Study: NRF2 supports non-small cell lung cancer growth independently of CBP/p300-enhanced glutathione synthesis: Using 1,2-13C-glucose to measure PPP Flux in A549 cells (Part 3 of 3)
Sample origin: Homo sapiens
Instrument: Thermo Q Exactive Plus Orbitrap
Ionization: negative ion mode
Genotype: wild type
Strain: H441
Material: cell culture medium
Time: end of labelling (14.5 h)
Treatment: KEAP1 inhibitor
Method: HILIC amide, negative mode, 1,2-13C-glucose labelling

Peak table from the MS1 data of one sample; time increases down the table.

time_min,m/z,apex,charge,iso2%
0.30,119.016,6.4e5,-,-
0.30,187.061,1.4e5,-,-
0.30,256.961,1.1e5,-,-
0.30,119.034,7.6e5,-,-
0.30,249.100,2.5e5,-,-
0.31,104.024,3.1e5,-,-
0.31,106.075,1.4e5,-,-
0.31,67.029,1.3e5,-,-
0.33,134.893,5.5e5,-,-
0.33,119.034,7.7e5,-,-
0.33,117.927,6.1e5,-,-
0.33,130.991,3.1e5,-,-
0.34,248.846,2.9e5,-,-
0.34,210.931,1.5e5,-,-
0.34,69.008,9.5e5,-,-
0.34,94.029,1.1e5,-,-
0.34,107.035,1.2e6,-,-
0.34,91.029,1.2e6,-,-
0.34,132.056,1.1e6,-,-
0.34,131.035,5.8e5,-,-
0.34,122.035,3.2e5,-,-
0.34,106.004,1.3e5,-,-
0.34,106.043,1.0e5,-,-
0.34,196.062,1.0e5,-,-
0.35,107.043,9.3e5,-,-
0.35,104.024,2.3e5,-,-
0.35,67.029,1.8e5,-,-
0.35,190.073,1.3e5,-,-
0.35,106.036,9.8e4,-,-
0.36,106.075,1.4e5,-,-
0.36,119.016,6.2e5,-,-
0.36,183.067,1.7e5,-,-
0.37,249.100,2.7e5,-,-
0.39,107.035,1.5e6,-,-
0.39,104.024,2.3e5,-,-
0.40,132.056,1.2e6,-,-
0.40,106.005,1.4e5,-,-
0.40,106.044,1.2e5,-,-
0.40,248.846,2.5e5,-,-
0.40,192.911,1.0e5,-,-
0.41,60.017,2.5e5,-,-
0.43,130.040,1.0e6,-,-
0.43,90.008,8.4e5,-,-
0.43,66.008,7.2e5,-,-
0.43,116.024,6.3e5,-,-
0.43,117.019,4.6e5,-,-
0.43,67.029,3.6e5,-,-
0.43,104.024,3.4e5,-,-
0.43,93.008,2.6e5,-,-
0.43,94.003,2.4e5,-,-
0.43,249.100,2.4e5,-,-
0.43,93.019,1.7e5,-,-
0.43,65.997,1.6e5,-,-
0.43,106.075,1.6e5,-,-
0.43,119.024,1.3e5,-,-
0.43,94.040,1.3e5,-,-
0.43,80.024,1.2e5,-,-
0.43,170.046,1.2e5,-,-
0.43,79.029,1.2e5,-,-
0.43,118.003,1.0e5,-,-
0.46,107.043,1.2e6,1,-
0.46,119.034,7.6e5,1,-
0.46,69.008,5.5e5,-,-
0.46,127.000,5.5e5,-,-
0.46,248.846,2.6e5,-,-
0.47,132.056,1.5e6,-,-
0.47,124.050,1.3e6,-,-
0.47,203.093,1.0e5,-,-
0.47,131.035,9.5e5,-,-
0.47,106.005,1.8e5,-,-
0.47,155.035,1.2e5,-,-
0.48,130.040,1.1e6,-,-
0.48,117.019,2.6e5,-,-
0.48,158.046,2.0e5,-,-
0.48,106.043,1.7e5,-,-
0.48,142.040,1.7e5,-,-
0.48,143.035,1.5e5,-,-
0.48,201.077,1.4e5,-,-
0.48,89.013,1.1e5,-,-
0.48,115.029,1.0e5,-,-
0.48,93.019,1.4e5,-,-
0.48,116.933,1.1e5,-,-
0.50,272.883,3.3e5,-,-
0.50,249.100,2.9e5,-,-
0.50,134.046,2.5e5,-,-
0.50,139.050,1.1e5,-,-
0.50,173.046,1.0e5,-,-
0.51,120.055,1.3e6,-,-
0.51,92.024,1.2e6,1,-
0.51,118.040,1.1e6,-,-
0.51,97.039,7.6e5,-,-
0.51,136.050,7.0e5,-,-
0.51,68.013,6.2e5,-,-
0.51,110.035,5.9e5,-,-
0.51,104.024,5.6e5,-,-
0.51,138.066,5.4e5,1,-
0.51,95.024,5.3e5,-,-
0.51,82.029,5.2e5,-,-
0.51,134.035,5.0e5,-,-
0.51,122.035,4.7e5,-,-
0.51,96.055,4.6e5,-,-
0.51,67.029,2.9e5,-,-
0.51,162.066,2.8e5,-,-
0.51,178.061,2.8e5,-,-
0.51,121.040,2.7e5,-,-
0.51,106.075,2.1e5,-,-
0.51,106.004,2.1e5,-,-
0.51,80.024,2.1e5,-,-
0.51,169.051,2.0e5,-,-
0.51,202.073,1.9e5,-,-
0.51,108.019,1.9e5,-,-
0.51,119.060,1.8e5,-,-
0.51,81.044,1.8e5,-,-
0.51,106.044,1.7e5,-,-
0.51,110.043,1.7e5,-,-
0.51,164.046,1.6e5,-,-
0.51,155.035,1.4e5,-,-
0.51,131.043,1.3e5,-,-
0.51,192.077,1.2e5,-,-
0.51,211.073,1.2e5,-,-
0.51,117.045,1.2e5,-,-
0.51,224.094,1.1e5,-,-
0.51,201.089,1.0e5,-,-
0.52,248.847,2.8e5,-,-
0.54,106.076,9.9e4,-,-
0.54,117.927,6.3e5,-,-
0.55,119.016,6.2e5,-,-
0.56,135.970,4.9e5,-,-
0.56,91.029,1.3e6,-,-
0.57,107.035,1.4e6,-,-
0.58,249.100,2.7e5,-,-
0.58,90.008,8.4e5,-,-
0.58,89.013,2.2e5,-,-
0.58,93.019,1.7e5,-,-
0.59,93.008,1.9e5,-,-
0.59,155.035,1.9e5,-,-
0.60,60.018,1.4e5,-,-
0.61,248.846,2.7e5,-,-
0.61,127.050,1.0e5,-,-
0.62,93.008,2.3e5,-,-
0.62,93.019,1.9e5,-,-
0.62,94.003,1.3e5,-,-
0.62,135.030,1.1e5,-,-
0.62,90.008,7.9e5,-,-
0.62,119.024,1.6e5,-,-
0.63,130.040,1.3e6,-,-
0.63,66.008,4.7e5,-,-
0.63,104.024,4.3e5,-,-
0.63,67.029,2.5e5,-,-
0.63,65.997,1.7e5,-,-
0.63,192.077,1.2e5,-,-
0.63,79.029,1.2e5,-,-
0.63,156.990,4.6e5,-,-
0.63,106.037,1.1e5,-,-
0.64,249.100,2.9e5,-,-
0.65,305.082,2.2e5,-,-
0.66,127.000,5.3e5,-,-
0.67,232.979,9.6e4,-,-
0.67,214.109,1.0e5,-,-
0.68,97.039,8.3e5,-,-
0.68,68.013,7.3e5,-,-
0.68,104.024,4.4e5,-,-
0.68,178.061,2.6e5,-,-
0.68,67.029,2.3e5,-,-
0.68,80.024,2.1e5,-,-
0.68,227.105,1.3e5,-,-
0.68,111.055,1.2e5,-,-
0.70,156.990,4.3e5,-,-
0.70,248.846,2.9e5,-,-
0.70,213.055,1.7e5,-,-
0.70,156.004,1.1e5,-,-
0.71,131.035,1.2e6,1,-
0.71,92.024,1.1e6,-,-
0.71,123.055,6.9e5,-,-
0.71,104.024,3.9e5,-,-
0.71,107.024,3.0e5,-,-
0.71,189.077,2.9e5,-,-
0.71,146.054,1.6e5,-,-
0.71,165.077,1.6e5,-,-
0.71,94.029,1.1e5,-,-
0.71,98.035,9.7e4,-,-
0.71,164.046,1.2e5,-,-
0.71,314.929,1.1e5,-,-
0.71,292.946,1.0e5,-,-
0.72,173.082,4.1e5,-,-
0.72,213.089,3.5e5,-,-
0.72,108.055,3.3e5,-,-
0.72,149.046,2.7e5,-,-
0.72,174.078,2.2e5,-,-
0.72,135.066,2.1e5,-,-
0.72,80.024,1.5e5,-,-
0.72,81.044,1.5e5,-,-
0.72,201.089,9.7e4,-,-
0.72,148.062,9.6e4,-,-
0.73,66.008,5.8e5,-,-
0.73,117.019,3.3e5,-,-
0.73,93.008,2.3e5,-,-
0.73,93.019,2.0e5,-,-
0.73,94.003,1.5e5,-,-
0.73,94.040,1.2e5,-,-
